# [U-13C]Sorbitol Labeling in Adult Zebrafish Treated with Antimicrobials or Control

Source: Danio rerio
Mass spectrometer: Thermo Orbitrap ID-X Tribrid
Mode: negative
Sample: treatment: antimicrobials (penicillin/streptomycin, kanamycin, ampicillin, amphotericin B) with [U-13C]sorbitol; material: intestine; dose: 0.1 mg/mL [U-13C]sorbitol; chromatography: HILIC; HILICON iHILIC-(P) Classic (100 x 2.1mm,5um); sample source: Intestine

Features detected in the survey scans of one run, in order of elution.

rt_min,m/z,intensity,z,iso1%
2.06,95.951,3.7e3,-,-
2.06,91.055,3.6e3,-,-
2.07,791.542,2.2e4,-,-
2.07,748.526,1.7e4,-,-
2.07,132.951,1.0e4,-,-
2.07,80.975,8.5e3,-,-
2.07,543.301,8.4e3,-,-
2.07,157.006,7.6e3,-,-
2.07,99.020,7.6e3,-,-
2.07,170.997,7.6e3,-,-
2.07,388.180,7.1e3,-,-
2.07,280.086,5.5e3,-,-
2.07,767.542,5.5e3,-,-
2.07,174.898,5.2e3,-,-
2.07,165.055,4.3e3,-,-
2.07,231.087,3.9e3,-,-
2.08,515.288,1.1e5,1,15
2.08,248.080,1.3e4,-,-
2.08,376.143,1.3e4,-,-
2.08,121.039,1.1e4,-,-
2.08,191.108,9.5e3,-,-
2.08,147.012,9.0e3,-,-
2.08,331.141,8.9e3,-,-
2.08,409.236,8.8e3,-,-
2.08,433.236,7.5e3,-,-
2.08,79.957,5.7e3,-,-
2.08,530.857,5.6e3,-,-
2.08,531.745,4.6e3,-,-
2.08,96.960,4.5e3,-,-
2.08,238.108,3.8e3,-,-
2.08,429.140,3.5e3,-,-
2.08,478.294,2.2e4,-,-
2.08,531.256,1.9e4,-,-
2.08,525.303,1.5e4,-,-
2.08,227.201,1.4e4,-,-
2.08,360.148,1.3e4,-,-
2.08,68.996,1.3e4,-,-
2.08,397.186,1.1e4,-,-
2.08,262.075,7.8e3,-,-
2.08,215.092,7.3e3,-,-
